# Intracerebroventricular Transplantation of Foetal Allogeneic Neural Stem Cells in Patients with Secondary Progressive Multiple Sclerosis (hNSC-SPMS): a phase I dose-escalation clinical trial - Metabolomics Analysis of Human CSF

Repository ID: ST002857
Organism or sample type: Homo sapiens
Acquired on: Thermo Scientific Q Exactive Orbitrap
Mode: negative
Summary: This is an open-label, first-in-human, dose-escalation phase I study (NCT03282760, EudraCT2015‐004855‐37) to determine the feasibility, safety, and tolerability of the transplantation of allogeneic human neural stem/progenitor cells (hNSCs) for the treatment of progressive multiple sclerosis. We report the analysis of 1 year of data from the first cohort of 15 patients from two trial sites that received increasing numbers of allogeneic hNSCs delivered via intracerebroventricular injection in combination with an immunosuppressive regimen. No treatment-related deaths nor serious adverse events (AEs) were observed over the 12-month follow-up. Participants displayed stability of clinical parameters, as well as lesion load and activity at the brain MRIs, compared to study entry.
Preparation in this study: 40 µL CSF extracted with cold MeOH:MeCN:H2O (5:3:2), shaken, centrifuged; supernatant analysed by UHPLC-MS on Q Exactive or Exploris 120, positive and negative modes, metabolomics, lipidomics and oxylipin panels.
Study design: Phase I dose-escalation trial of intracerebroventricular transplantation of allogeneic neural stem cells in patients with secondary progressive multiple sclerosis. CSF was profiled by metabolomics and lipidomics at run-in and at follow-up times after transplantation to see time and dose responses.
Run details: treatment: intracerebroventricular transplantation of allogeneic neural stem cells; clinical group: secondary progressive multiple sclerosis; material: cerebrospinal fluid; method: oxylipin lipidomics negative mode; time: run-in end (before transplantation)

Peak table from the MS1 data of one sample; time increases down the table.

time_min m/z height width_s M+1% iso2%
0.07 365.885 2.6e4 3 - -
0.08 130.943 2.2e4 4 - -
0.09 346.841 2.1e4 4 - -
0.10 287.942 2.2e4 6 - -
0.11 260.994 2.2e4 5 - -
0.11 205.098 2.2e4 3 - -
0.11 238.120 2.2e4 4 - -
0.12 232.120 2.1e4 5 - -
0.13 215.129 2.4e4 5 - -
0.13 275.152 2.2e4 2 - -
0.13 129.866 2.1e4 9 - -
0.13 149.035 2.1e4 5 - -
0.14 165.019 2.7e4 10 - -
0.14 122.060 2.6e4 14 - -
0.14 150.030 2.1e4 2 - -
0.14 210.950 2.1e4 2 - -
0.15 135.901 2.5e4 2 - -
0.16 272.010 2.1e4 10 - -
0.17 179.057 2.6e4 4 - -
0.17 219.846 2.2e4 5 - -
0.17 252.136 2.3e4 8 - -
0.18 190.873 2.7e4 14 - -
0.19 249.136 2.7e4 19 - -
0.19 199.899 2.4e4 2 - -
0.19 144.923 2.1e4 4 - -
0.19 379.878 2.3e4 6 - -
0.19 338.859 2.1e4 4 - -
0.20 174.077 2.2e4 3 - -
0.20 177.103 2.1e4 5 - -
0.21 670.030 2.6e4 9 - -
0.21 192.935 2.3e4 8 - -
0.21 118.965 2.1e4 3 - -
0.21 117.045 2.1e4 6 - -
0.22 219.125 2.8e4 19 - -
0.22 169.907 2.6e4 12 - -
0.22 138.906 2.4e4 18 - -
0.22 285.066 2.3e4 16 - -
0.22 215.129 2.1e4 8 - -
0.23 217.952 2.6e4 24 - -
0.25 261.851 2.3e4 9 - -
0.25 172.097 2.1e4 7 - -
0.25 730.180 2.4e4 9 - -
0.26 242.055 2.3e4 4 - -
0.26 194.924 2.1e4 4 - -
0.27 155.071 2.2e4 10 - -
0.27 132.044 2.1e4 5 - -
0.27 279.862 2.3e4 5 - -
0.28 229.144 2.2e4 8 - -
0.29 213.113 2.3e4 3 - -
0.29 114.074 2.2e4 5 - -
0.29 251.115 2.5e4 16 - -
0.29 238.120 2.4e4 8 - -
0.31 299.979 2.9e4 10 - -
0.31 232.120 2.2e4 8 - -
0.32 122.071 2.3e4 19 - -
0.33 511.116 2.9e4 20 - -
0.33 223.120 2.6e4 18 - -
0.33 261.136 2.9e4 18 - -
0.34 112.050 2.7e4 26 - -
0.34 257.176 2.6e4 17 - -
0.34 186.865 2.3e4 12 - -
0.34 274.132 2.2e4 3 - -
0.34 256.121 2.1e4 4 - -
0.35 218.105 3.4e4 14 - -
0.35 242.105 3.3e4 12 - -
0.35 158.072 3.1e4 13 - -
0.35 237.099 2.8e4 19 - -
0.35 243.125 2.6e4 21 - -
0.35 156.959 2.1e4 4 - -
0.35 267.073 2.6e4 5 - -
0.36 219.089 5.0e4 21 - -
0.36 186.067 2.9e4 8 - -
0.36 259.120 2.8e4 25 - -
0.36 249.100 2.3e4 4 - -
0.36 160.062 2.2e4 6 - -
0.37 126.030 5.7e4 14 - -
0.37 183.067 3.5e4 17 - -
0.37 259.999 3.1e4 19 - -
0.37 180.917 2.7e4 16 - -
0.37 253.218 2.4e4 4 - -
0.37 133.059 2.2e4 4 - -
0.37 156.998 2.2e4 11 - -
0.37 147.067 1.1e5 20 - -
0.37 171.067 1.1e5 19 - -
0.37 140.046 1.0e5 12 - -
0.37 119.024 9.5e4 13 - -
0.37 172.062 5.1e4 13 - -
0.37 116.034 3.0e4 20 - -
0.37 129.045 2.5e4 12 - -
0.37 185.949 2.4e4 6 - -
0.37 256.937 2.2e4 4 - -
0.37 184.072 2.1e4 4 - -
0.38 203.057 3.6e4 7 - -
0.38 174.077 3.0e4 16 - -
0.38 135.030 2.5e4 4 - -
0.38 177.041 2.4e4 4 - -
0.39 133.051 1.2e5 14 - -
0.39 135.019 3.6e4 11 - -
0.39 188.057 3.5e4 9 - -
0.39 204.089 3.3e4 12 - -
0.39 167.046 2.9e4 12 - -
0.39 149.054 2.8e4 8 - -
0.39 136.051 2.8e5 14 - -
0.39 145.051 1.8e5 10 - -
0.39 119.034 1.7e5 9 - -
0.39 137.035 1.3e5 13 - -
0.39 189.078 1.2e5 15 - -
0.39 152.046 1.1e5 10 - -
0.39 118.040 1.1e5 21 - -
0.39 164.046 1.1e5 9 - -
0.39 201.078 7.5e4 12 - -
0.39 150.030 6.5e4 9 - -
0.39 138.030 6.0e4 9 - -
0.39 176.046 5.0e4 8 - -
0.39 220.084 3.4e4 6 - -
0.39 196.072 3.0e4 12 - -
0.39 210.078 2.9e4 8 - -
0.39 180.041 2.8e4 5 - -
0.39 213.088 2.5e4 12 - -
0.39 235.084 2.4e4 5 - -
0.39 209.068 2.4e4 4 - -
0.39 190.873 2.3e4 2 - -
0.39 185.046 2.2e4 4 - -
0.39 561.042 2.2e4 6 - -
0.39 183.886 2.1e4 2 - -
0.39 203.972 2.1e4 4 - -
0.40 163.062 2.4e5 11 - -
0.40 121.051 1.6e5 20 - -
0.40 157.051 1.2e5 13 - -
0.40 166.061 1.1e5 15 - -
0.40 149.046 1.0e5 10 - -
0.40 177.078 9.6e4 17 - -
0.40 146.035 8.2e4 9 - -
0.40 161.046 7.6e4 9 - -
0.40 149.035 5.0e4 11 - -
0.40 214.073 4.8e4 8 - -
0.40 228.089 4.4e4 10 - -
0.40 190.073 4.1e4 13 - -
0.40 199.062 3.9e4 10 - -
0.40 163.051 3.5e4 18 - -
0.40 213.078 3.3e4 11 - -
0.40 165.019 3.2e4 16 - -
0.40 232.084 3.2e4 8 - -
0.40 135.067 3.1e4 18 - -
0.40 181.061 3.1e4 22 - -
0.40 129.030 3.1e4 11 - -
0.40 260.116 2.8e4 11 - -
0.40 200.094 2.8e4 12 - -
0.40 212.094 2.7e4 10 - -
0.40 170.833 2.7e4 10 - -
0.40 208.953 2.5e4 13 - -
0.40 169.051 2.4e4 9 - -
0.40 204.966 2.4e4 10 - -
0.40 240.089 2.3e4 4 - -
0.40 226.073 2.2e4 4 - -
0.40 258.100 2.1e4 4 - -
0.40 196.062 2.1e4 6 - -
0.40 134.035 2.9e5 12 - -
0.40 160.051 1.1e5 10 - -
0.40 107.043 9.4e4 14 - -
0.40 202.073 7.1e4 9 - -
0.40 123.019 6.5e4 10 - -
0.40 193.073 6.5e4 11 - -
0.40 205.073 6.1e4 8 - -
0.40 173.046 6.0e4 11 - -
0.40 179.057 5.9e4 10 - -
0.40 198.078 4.6e4 11 - -
0.40 190.062 4.5e4 9 - -
0.40 217.073 4.5e4 8 - -
0.40 158.035 4.1e4 10 - -
0.40 104.042 4.0e4 15 - -
0.40 230.105 3.6e4 27 - -
0.40 184.062 3.1e4 8 - -
0.40 162.030 3.1e4 6 - -
0.40 168.041 2.9e4 8 - -
0.40 195.088 2.9e4 15 - -
0.40 208.073 2.8e4 11 - -
0.40 192.936 2.5e4 10 - -
0.40 108.056 2.4e4 13 - -
0.40 194.924 2.3e4 8 - -
0.40 229.084 2.2e4 2 - -
0.40 176.057 2.2e4 4 - -
0.41 122.035 3.0e5 11 - -
0.41 175.062 1.5e5 10 - -
0.41 187.062 1.0e5 9 - -
0.41 141.030 6.1e4 10 - -
0.41 191.057 5.9e4 8 - -
0.41 216.089 5.6e4 10 - -
0.41 142.040 4.7e4 13 - -
0.41 151.062 4.6e4 13 - -
0.41 231.089 3.5e4 14 - -
0.41 204.078 3.5e4 25 - -
0.41 194.057 3.3e4 8 - -
0.41 218.068 2.9e4 4 - -
0.41 167.057 2.9e4 8 - -
0.41 143.035 2.8e4 3 - -
0.41 263.115 2.5e4 10 - -
0.41 131.043 2.4e4 10 - -
0.41 257.958 2.3e4 8 - -
0.41 221.068 2.3e4 4 - -
